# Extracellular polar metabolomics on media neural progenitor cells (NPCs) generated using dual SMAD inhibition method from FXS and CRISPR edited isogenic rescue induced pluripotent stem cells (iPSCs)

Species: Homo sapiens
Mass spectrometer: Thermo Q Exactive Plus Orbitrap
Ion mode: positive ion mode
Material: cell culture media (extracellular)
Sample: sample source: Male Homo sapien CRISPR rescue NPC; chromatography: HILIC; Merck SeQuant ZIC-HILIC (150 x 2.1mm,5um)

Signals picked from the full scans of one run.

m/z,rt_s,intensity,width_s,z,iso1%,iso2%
335.130,243,7.5e4,16,-,-,-
257.149,243,6.3e4,34,-,-,-
125.090,244,3.7e5,139,-,-,-
140.082,244,2.7e5,72,-,-,-
247.057,244,1.6e5,76,-,-,-
189.113,244,1.0e5,89,-,-,-
227.139,244,5.3e4,13,-,-,-
96.064,244,5.2e4,14,-,-,-
101.071,246,2.2e5,123,-,-,-
164.118,246,7.7e4,26,-,-,-
145.985,246,7.6e4,22,-,-,-
193.108,246,7.1e4,20,-,-,-
128.090,246,6.8e4,32,-,-,-
495.220,247,5.0e4,9,-,-,-
154.050,249,7.7e4,36,-,-,-
207.088,249,7.0e4,14,-,-,-
135.092,249,6.3e4,27,-,-,-
231.084,250,9.6e4,20,-,-,-
160.062,250,9.3e4,63,-,-,-
198.149,250,8.9e4,50,-,-,-
389.257,250,7.5e4,22,-,-,-
132.056,250,6.4e4,13,-,-,-
239.248,250,6.2e4,26,-,-,-
175.108,252,5.8e4,16,-,-,-
128.107,252,5.8e4,29,-,-,-
107.061,253,1.8e5,126,-,-,-
84.045,253,1.5e5,146,-,-,-
130.050,253,8.9e4,73,-,-,-
240.180,253,5.7e4,24,-,-,-
138.066,254,3.6e5,57,-,-,-
201.123,254,3.4e5,142,-,-,-
260.071,254,2.6e5,19,-,-,-
229.118,254,2.5e5,9,-,-,-
181.097,254,2.3e5,152,-,-,-
154.072,254,1.8e5,6,-,-,-
215.103,254,1.7e5,23,-,-,-
194.092,254,1.6e5,143,-,-,-
206.102,254,1.6e5,7,-,-,-
209.092,254,1.4e5,70,-,-,-
140.037,254,1.2e5,20,-,-,-
223.107,254,1.2e5,7,-,-,-
140.070,254,1.2e5,129,-,-,-
180.102,254,1.2e5,53,-,-,-
455.185,254,9.3e4,7,-,-,-
134.071,254,8.2e4,95,-,-,-
249.144,254,8.0e4,7,-,-,-
203.139,254,7.7e4,19,-,-,-
161.071,254,7.5e4,22,-,-,-
112.112,254,6.9e4,14,-,-,-
230.102,254,6.5e4,20,-,-,-
212.139,254,5.7e4,9,-,-,-
267.173,256,3.0e5,20,-,-,-
99.056,256,1.9e5,165,-,-,-
199.108,256,1.8e5,93,-,-,-
192.985,256,1.4e5,14,-,-,-
97.040,256,1.1e5,19,-,-,-
206.117,256,9.0e4,50,-,-,-
266.079,256,8.8e4,20,-,-,-
176.107,256,6.5e4,10,-,-,-
284.331,256,5.6e4,36,-,-,-
240.113,256,5.6e4,12,-,-,-
167.081,257,2.3e5,137,-,-,-
326.210,257,2.3e5,19,-,-,-
228.232,257,1.4e5,100,-,-,-
166.040,257,8.0e4,17,-,-,-
310.114,257,6.7e4,53,-,-,-
110.071,259,3.2e5,150,-,-,-
343.189,259,2.9e5,19,-,-,-
134.027,259,1.4e5,13,-,-,-
106.053,259,6.5e4,26,-,-,-
165.113,260,2.2e5,125,-,-,-
88.022,260,2.1e5,46,-,-,-
115.050,260,8.8e4,62,-,-,-
250.987,260,6.1e4,47,-,-,-
177.139,260,6.0e4,32,-,-,-
355.368,260,5.5e4,14,-,-,-
111.055,262,3.2e5,132,-,-,-
118.082,262,1.4e5,90,-,-,-
402.126,262,1.2e5,19,-,-,-
200.237,262,1.2e5,42,-,-,-
177.095,262,7.0e4,22,-,-,-
195.088,262,7.0e4,11,-,-,-
467.188,262,5.4e4,10,-,-,-
91.055,263,3.1e5,7,-,-,-
142.050,263,2.1e5,179,-,-,-
165.066,263,1.1e5,93,-,-,-
176.118,263,7.7e4,80,-,-,-
135.055,263,6.9e4,43,-,-,-
138.091,263,6.5e4,23,-,-,-
174.076,263,6.3e4,20,-,-,-
206.129,263,6.2e4,37,-,-,-
192.088,263,6.1e4,11,-,-,-
268.176,263,5.6e4,11,-,-,-
761.392,263,5.3e4,9,-,-,-
149.071,265,4.1e5,159,-,-,-
141.066,265,2.4e5,146,-,-,-
194.067,265,9.2e4,29,-,-,-
332.331,265,8.7e4,32,-,-,-
172.133,265,4.8e4,10,-,-,-
122.071,266,2.1e5,165,-,-,-
